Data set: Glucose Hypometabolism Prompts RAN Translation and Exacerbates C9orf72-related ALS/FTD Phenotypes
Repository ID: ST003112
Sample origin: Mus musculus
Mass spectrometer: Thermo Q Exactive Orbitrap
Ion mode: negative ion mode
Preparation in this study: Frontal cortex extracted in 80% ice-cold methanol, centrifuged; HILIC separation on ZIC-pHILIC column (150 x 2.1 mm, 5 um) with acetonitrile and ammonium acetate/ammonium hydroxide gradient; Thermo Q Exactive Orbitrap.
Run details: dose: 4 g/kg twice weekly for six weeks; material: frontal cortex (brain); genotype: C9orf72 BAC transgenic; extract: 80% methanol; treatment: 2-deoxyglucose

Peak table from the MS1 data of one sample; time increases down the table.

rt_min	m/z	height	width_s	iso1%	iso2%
10.11	235.953	2.2e5	19	-	-
10.11	375.949	2.1e5	6	18	-
10.11	156.001	1.9e5	154	-	-
10.11	313.113	8.7e4	13	-	-
10.11	184.061	7.0e4	36	-	-
10.11	140.986	5.6e4	28	-	-
10.11	320.092	5.6e4	11	-	-
10.11	345.023	5.2e4	6	-	-
10.11	125.044	3.3e4	28	-	-
10.11	487.178	3.0e4	7	-	-
10.11	215.056	3.0e4	21	-	-
10.13	157.123	3.5e5	463	-	-
10.13	170.997	3.3e5	20	-	-
10.13	466.123	3.1e5	8	14	-
10.13	149.045	2.0e5	11	-	-
10.13	299.969	1.6e5	7	-	-
10.13	298.971	1.5e5	8	-	-
10.13	245.114	1.4e5	7	-	-
10.13	152.996	1.2e5	10	-	-
10.13	137.986	1.1e5	41	-	-
10.13	125.899	1.0e5	27	-	-
10.13	79.957	1.0e5	6	-	-
10.13	341.109	6.9e4	10	-	-
10.13	306.076	5.7e4	16	-	-
10.13	129.092	4.9e4	27	-	-
10.13	193.024	4.9e4	57	-	-
10.13	218.078	4.7e4	6	-	-
10.13	149.944	4.7e4	82	-	-
10.13	305.088	4.4e4	8	-	-
10.13	370.057	3.6e4	10	-	-
10.13	120.012	3.3e4	13	-	-
10.13	119.025	3.3e4	27	-	-
10.13	464.107	3.3e4	6	-	-
10.13	371.974	3.0e4	7	-	-
10.13	490.150	2.9e4	7	-	-
10.13	139.007	2.7e4	24	-	-
10.15	191.056	2.1e5	10	-	-
10.15	401.129	1.1e5	10	-	-
10.15	336.105	9.4e4	8	-	-
10.15	279.077	9.3e4	8	-	-
10.15	115.015	3.9e4	87	-	-
10.15	175.061	3.6e4	13	-	-
10.15	213.026	3.4e4	16	-	-
10.15	188.104	3.0e4	6	-	-
10.17	365.135	1.3e5	12	23	-
10.17	174.088	9.6e4	10	-	-
10.17	372.970	9.6e4	11	-	-
10.17	401.946	7.7e4	7	-	-
10.17	164.000	5.9e4	5	-	-
10.17	147.020	5.8e4	119	-	-
10.17	257.078	4.2e4	9	-	-
10.17	134.025	3.7e4	84	-	-
10.17	364.092	3.5e4	8	-	-
10.19	103.003	9.1e4	11	-	-
10.19	161.056	6.8e4	6	-	-
10.19	202.072	5.3e4	14	-	-
10.19	88.988	4.6e4	6	-	-
10.19	610.165	4.2e4	8	-	-
10.21	294.993	3.4e5	27	-	-
10.21	227.065	3.2e5	15	9	-
10.21	187.061	9.7e4	11	-	-
10.21	106.980	9.1e4	6	-	-
10.21	101.072	8.6e4	7	-	-
10.21	293.997	7.8e4	11	-	-
10.21	166.051	7.2e4	24	-	-
10.21	303.051	4.9e4	15	-	-
10.21	113.061	4.0e4	29	-	-
10.23	211.001	2.9e5	11	-	-
10.23	125.035	2.1e5	19	17	-
10.23	145.109	2.0e5	15	-	-
10.23	123.995	1.3e5	15	-	-
10.23	181.038	8.3e4	11	-	-
10.23	207.014	2.7e4	9	-	-
10.25	109.041	3.3e5	18	-	-
10.25	124.198	2.6e5	8	-	-
10.25	125.900	1.6e5	6	-	-
10.25	272.072	1.4e5	9	-	-
10.25	156.998	1.4e5	113	-	-
10.25	299.027	1.2e5	11	-	-
10.25	144.823	1.1e5	8	-	-
10.25	145.302	8.6e4	7	-	-
10.25	121.039	7.7e4	113	-	-
10.25	286.978	7.3e4	19	-	-
10.27	292.058	3.6e5	18	-	-
10.27	249.124	1.0e5	11	-	-
10.27	127.897	1.0e5	18	-	-
10.27	771.062	8.0e4	12	-	-
10.27	128.002	8.0e4	9	-	-
10.29	84.045	3.3e5	11	-	-
10.29	205.071	2.6e5	9	-	-
10.29	521.033	1.7e5	20	-	-
10.29	106.981	1.2e5	11	-	-
10.29	874.595	9.2e4	11	-	-
10.29	128.007	9.0e4	9	-	-
10.29	118.918	8.7e4	13	-	-
10.29	646.048	8.3e4	13	-	-
10.29	253.013	8.0e4	8	-	-
10.31	250.020	3.3e5	12	-	-
10.31	271.080	1.7e5	12	-	-
10.31	137.035	1.4e5	63	-	-
10.31	936.601	1.1e5	12	76	-
10.31	103.053	1.0e5	12	-	-
10.31	273.000	9.7e4	11	-	-
10.31	125.998	9.7e4	13	-	-
10.31	812.585	9.4e4	8	-	-
10.31	335.095	7.5e4	31	-	-
10.31	411.983	4.4e4	18	-	-
10.31	81.953	3.2e4	11	-	-
10.31	896.076	2.8e4	11	-	-
10.33	123.998	3.2e5	12	-	-
10.33	999.108	1.5e5	12	-	-
10.33	156.005	9.5e4	98	-	-
10.33	102.083	7.2e4	9	-	-
10.33	811.587	3.6e4	14	-	-
10.35	123.997	1.8e5	7	-	-
10.35	116.934	1.4e5	85	-	-
10.35	124.156	1.2e5	13	-	-
10.35	502.049	9.8e4	8	-	-
10.35	396.018	8.5e4	11	-	-
10.35	627.065	6.9e4	7	-	-
10.35	123.056	6.7e4	43	-	-
10.35	102.061	5.6e4	6	-	-
10.36	123.020	1.6e5	35	-	-
10.36	266.070	1.4e5	12	-	-
10.36	102.053	8.5e4	14	-	-
10.36	249.127	8.1e4	11	-	-
10.36	120.035	8.1e4	21	-	-
10.36	102.084	6.0e4	7	-	-
10.38	808.117	8.0e4	13	56	-
10.38	318.039	6.5e4	17	-	-
10.38	221.984	6.2e4	22	-	-
10.38	158.910	4.9e4	6	-	-
10.40	415.102	3.6e5	9	17	-
10.40	664.117	1.2e5	11	41	-
10.40	124.022	1.1e5	5	-	-
10.40	124.198	1.0e5	5	-	-
10.40	281.996	9.9e4	11	-	-
10.40	164.000	9.5e4	11	-	-
10.40	558.127	7.4e4	7	-	-
10.40	334.045	6.6e4	23	-	-
10.40	139.015	6.4e4	51	-	-
10.40	269.014	4.8e4	6	-	-
10.40	320.082	4.4e4	4	-	-
10.40	215.993	4.3e4	30	-	-
10.40	412.072	3.9e4	11	-	-
10.40	171.020	3.8e4	17	-	-
10.40	128.071	3.6e4	16	-	-
10.42	145.057	1.8e5	5	-	-
10.42	136.991	1.4e5	142	-	-
10.42	168.043	7.5e4	13	-	-
10.42	175.061	4.3e4	22	-	-
10.42	202.072	4.1e4	18	-	-
10.42	169.062	3.5e4	11	-	-
10.44	115.003	2.2e5	23	-	-
10.44	290.088	1.4e5	14	-	-
10.44	315.050	1.4e5	14	-	-
10.44	305.081	1.1e5	10	-	-
10.44	364.092	1.1e5	13	-	-
10.44	199.001	1.1e5	12	-	-
10.44	254.033	1.1e5	14	-	-
10.44	166.029	7.8e4	10	-	-
10.44	141.019	6.5e4	12	-	-
10.44	300.019	6.2e4	26	-	-
10.44	86.025	3.6e4	10	-	-
10.44	545.172	3.3e4	18	-	-
10.46	466.123	9.2e4	14	-	-
10.46	163.040	4.9e4	42	-	-
10.46	490.049	4.9e4	7	-	-
10.46	263.041	4.8e4	8	-	-
10.46	157.006	4.6e4	29	-	-
10.46	125.043	3.7e4	45	-	-
10.46	324.016	3.6e4	8	-	-
10.46	150.056	3.6e4	24	-	-
10.46	215.056	3.6e4	8	-	-
10.46	228.087	3.3e4	10	-	-
10.48	173.082	1.0e5	11	-	-
10.48	697.094	8.1e4	11	-	-
10.48	166.975	4.0e4	10	-	-
10.48	139.051	3.7e4	23	-	-
10.48	196.028	3.3e4	12	-	-
10.48	87.045	3.2e4	37	-	-
10.48	615.238	3.2e4	7	-	-
10.50	314.019	2.4e5	16	-	-
10.50	500.125	1.0e5	8	-	-
10.50	95.025	6.8e4	17	-	-
10.50	170.046	6.2e4	70	-	-
10.50	122.976	5.3e4	13	-	-
10.50	371.974	4.8e4	11	-	-
10.50	149.945	4.0e4	19	-	-
10.50	99.020	3.7e4	44	-	-
10.50	168.030	3.4e4	18	-	-
10.50	498.110	3.4e4	7	-	-
10.50	180.067	2.6e4	7	-	-
10.52	240.051	3.5e5	8	-	-
10.52	787.116	2.5e5	10	26	-
10.52	263.070	2.5e5	8	-	-
10.52	99.006	2.0e5	18	-	-
10.52	372.970	1.6e5	16	-	-
10.52	256.049	1.5e5	29	-	-
10.52	299.969	1.4e5	11	-	-
